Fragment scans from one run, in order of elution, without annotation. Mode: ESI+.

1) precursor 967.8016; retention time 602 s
BEGIN PEAKS
964.754[7]
950.825[6]
950.768[9]
925.718[19]
908.776[5]
901.767[6]
901.729[20]
879.742[6]
655.559[7]
654.572[8]
653.547[6]
604.530[5]
603.531[10]
89.118[5]
89.073[12]
88.114[100]
END PEAKS

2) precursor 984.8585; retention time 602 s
BEGIN PEAKS
926.725[79]
902.722[100]
901.744[4]
END PEAKS

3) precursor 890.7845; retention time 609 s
BEGIN PEAKS
890.794[100]
873.742[14]
617.512[2]
603.530[7]
586.588[5]
579.532[46]
577.518[35]
575.502[4]
264.268[4]
END PEAKS

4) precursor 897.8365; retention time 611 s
BEGIN PEAKS
894.906[5]
880.745[68]
862.733[6]
626.518[11]
625.519[5]
624.506[61]
623.502[27]
601.515[6]
600.506[30]
599.499[19]
598.491[20]
597.488[9]
578.520[64]
577.518[37]
576.506[100]
575.502[60]
552.506[27]
551.501[19]
550.490[19]
549.485[12]
339.289[6]
337.273[5]
314.275[6]
313.273[13]
288.240[6]
287.236[10]
285.220[5]
269.226[6]
203.179[6]
END PEAKS

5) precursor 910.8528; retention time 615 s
BEGIN PEAKS
893.756[39]
892.846[60]
651.536[4]
637.519[7]
630.615[6]
625.515[17]
623.501[20]
613.517[20]
612.602[11]
611.502[20]
606.616[8]
601.518[9]
591.533[9]
589.518[100]
577.520[5]
563.501[10]
339.290[4]
287.236[8]
269.226[5]
203.179[4]
END PEAKS

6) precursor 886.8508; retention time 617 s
BEGIN PEAKS
869.758[41]
868.844[6]
851.742[5]
613.517[8]
603.530[5]
601.517[62]
599.502[48]
591.532[8]
589.517[100]
587.502[63]
575.501[6]
END PEAKS

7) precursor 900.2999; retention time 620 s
BEGIN PEAKS
883.764[18]
882.762[20]
627.523[13]
626.522[32]
625.520[12]
603.534[12]
601.516[31]
600.507[26]
599.505[11]
579.525[32]
578.522[100]
577.518[52]
576.506[5]
340.293[4]
339.289[6]
314.278[4]
313.274[6]
288.240[6]
287.237[9]
269.226[6]
203.180[5]
END PEAKS

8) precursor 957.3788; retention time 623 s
BEGIN PEAKS
897.307[13]
612.881[18]
611.881[28]
609.866[14]
579.525[12]
576.498[15]
100.112[17]
59.062[100]
END PEAKS

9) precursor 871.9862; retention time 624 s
BEGIN PEAKS
854.813[23]
854.758[7]
854.714[28]
854.690[11]
853.859[26]
615.631[9]
615.599[18]
614.611[29]
614.593[25]
613.593[6]
601.510[24]
600.520[9]
599.518[14]
599.501[16]
599.477[6]
598.584[9]
598.505[9]
588.576[6]
577.514[6]
576.492[7]
575.537[6]
575.504[100]
574.583[6]
573.484[56]
572.559[14]
551.498[23]
549.460[20]
369.339[25]
269.224[18]
266.267[6]
265.271[16]
264.266[37]
263.274[6]
263.258[18]
262.260[10]
184.076[13]
END PEAKS

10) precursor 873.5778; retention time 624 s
BEGIN PEAKS
871.005[6]
857.778[10]
857.751[11]
856.805[4]
856.740[47]
855.773[5]
838.738[9]
758.568[4]
603.530[5]
602.520[15]
601.518[42]
600.499[74]
599.500[35]
578.521[13]
578.495[5]
577.516[43]
576.505[100]
575.504[76]
574.491[22]
573.484[13]
552.509[18]
551.506[9]
551.485[6]
313.271[8]
287.238[4]
263.236[5]
END PEAKS

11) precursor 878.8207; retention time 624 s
BEGIN PEAKS
861.765[27]
843.762[7]
606.547[5]
605.532[65]
604.527[90]
603.523[64]
602.523[19]
581.529[44]
580.527[74]
579.520[100]
578.515[99]
577.509[61]
576.501[28]
575.499[4]
END PEAKS

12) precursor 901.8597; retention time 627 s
BEGIN PEAKS
898.927[7]
884.777[75]
866.768[14]
628.538[40]
627.534[19]
606.553[11]
605.550[6]
604.536[87]
603.534[63]
602.521[100]
601.518[73]
600.507[43]
599.503[24]
578.522[34]
577.519[20]
576.507[8]
575.501[5]
552.505[6]
340.292[4]
339.290[7]
263.237[5]
END PEAKS

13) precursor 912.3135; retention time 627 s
BEGIN PEAKS
912.314[100]
895.778[5]
894.861[13]
639.534[2]
630.630[1]
627.532[2]
625.516[6]
615.534[2]
613.887[2]
613.533[2]
613.512[3]
612.887[6]
611.878[9]
611.512[1]
610.866[13]
609.861[18]
608.856[20]
607.852[15]
604.540[2]
603.544[2]
602.523[2]
601.522[2]
599.510[2]
591.533[24]
327.289[1]
287.238[2]
269.226[2]
264.270[2]
203.178[1]
END PEAKS

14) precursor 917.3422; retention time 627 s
BEGIN PEAKS
917.343[100]
614.892[3]
613.892[36]
612.884[59]
611.878[7]
END PEAKS

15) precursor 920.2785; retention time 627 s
BEGIN PEAKS
616.902[4]
615.897[100]
614.895[79]
613.890[33]
END PEAKS

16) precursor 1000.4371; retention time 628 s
BEGIN PEAKS
1000.446[100]
997.647[14]
983.779[8]
983.694[8]
965.675[15]
933.600[8]
932.789[16]
918.743[6]
895.900[14]
895.845[17]
894.903[7]
894.840[15]
699.536[32]
679.549[8]
655.566[68]
653.580[21]
653.546[34]
651.549[20]
651.516[6]
647.480[6]
630.609[5]
577.516[12]
369.352[5]
102.129[20]
88.114[16]
END PEAKS

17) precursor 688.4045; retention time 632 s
BEGIN PEAKS
671.571[5]
671.506[8]
369.351[100]
309.240[7]
273.255[7]
227.124[5]
END PEAKS

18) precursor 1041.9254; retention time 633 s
BEGIN PEAKS
1041.925[100]
883.763[2]
883.731[2]
882.775[2]
881.767[1]
673.622[1]
673.587[5]
671.567[1]
627.540[4]
625.512[3]
605.551[6]
369.349[26]
341.307[1]
339.293[1]
259.241[1]
243.209[1]
161.135[1]
END PEAKS

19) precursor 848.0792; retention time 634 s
BEGIN PEAKS
760.606[26]
760.583[98]
576.518[17]
576.495[17]
575.521[23]
575.489[45]
574.509[79]
574.483[34]
573.496[11]
551.502[78]
550.499[100]
549.497[100]
548.566[78]
END PEAKS

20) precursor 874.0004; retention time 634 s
BEGIN PEAKS
870.988[8]
856.846[50]
856.791[6]
856.753[26]
856.722[10]
855.878[12]
855.768[8]
811.818[13]
617.653[5]
617.619[5]
616.628[24]
602.530[19]
602.502[10]
601.510[22]
600.501[79]
599.508[57]
588.589[11]
578.536[8]
578.517[8]
577.521[24]
577.499[14]
576.612[15]
576.502[100]
576.470[8]
575.512[53]
575.487[32]
574.573[12]
574.510[6]
573.485[12]
551.497[8]
313.272[6]
266.273[19]
265.281[10]
265.268[24]
264.263[16]
261.225[5]
END PEAKS

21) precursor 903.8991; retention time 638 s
BEGIN PEAKS
886.795[19]
630.553[10]
606.552[49]
605.550[27]
604.537[100]
603.534[66]
602.522[55]
601.519[31]
578.521[6]
END PEAKS

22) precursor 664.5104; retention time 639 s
BEGIN PEAKS
647.555[26]
647.527[6]
608.400[9]
608.373[13]
552.324[4]
496.270[11]
495.264[4]
369.354[100]
END PEAKS

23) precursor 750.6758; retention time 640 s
BEGIN PEAKS
750.674[100]
733.731[8]
387.287[5]
382.182[3]
369.355[27]
361.262[5]
319.196[2]
147.120[3]
102.128[11]
102.093[53]
88.114[14]
END PEAKS

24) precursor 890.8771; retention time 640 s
BEGIN PEAKS
873.788[7]
617.549[38]
605.547[7]
603.532[68]
593.548[4]
591.532[100]
589.517[10]
577.518[32]
END PEAKS

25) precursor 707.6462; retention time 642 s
BEGIN PEAKS
707.645[100]
690.721[3]
690.683[1]
690.631[1]
648.543[1]
648.518[1]
647.573[3]
630.547[2]
603.815[1]
592.593[1]
493.486[1]
385.382[2]
383.372[1]
370.368[1]
369.365[1]
369.344[3]
184.072[1]
59.063[15]
END PEAKS

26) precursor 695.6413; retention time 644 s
BEGIN PEAKS
695.636[87]
580.538[30]
372.361[39]
371.358[100]
370.355[90]
369.352[25]
327.227[5]
END PEAKS

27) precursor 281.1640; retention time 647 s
BEGIN PEAKS
281.164[25]
207.092[21]
206.089[9]
205.086[5]
151.028[100]
150.027[82]
149.023[56]
END PEAKS

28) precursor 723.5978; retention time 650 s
BEGIN PEAKS
721.354[20]
706.475[15]
706.459[33]
663.445[100]
608.579[38]
607.401[5]
607.382[14]
369.349[62]
355.260[35]
133.091[9]
102.129[6]
END PEAKS

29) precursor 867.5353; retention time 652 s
BEGIN PEAKS
580.536[100]
579.532[87]
END PEAKS

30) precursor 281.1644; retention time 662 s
BEGIN PEAKS
281.167[22]
207.092[16]
206.090[8]
151.028[100]
150.026[76]
149.024[49]
END PEAKS

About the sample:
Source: Homo sapiens
Neuropathy: present
Clinical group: normoglycemic
Method: reversed-phase LC-MS positive mode QTOF
Material: plasma
Title: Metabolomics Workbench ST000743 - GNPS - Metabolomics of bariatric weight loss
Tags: Metabolomics Workbench, ST000743, MS analysis
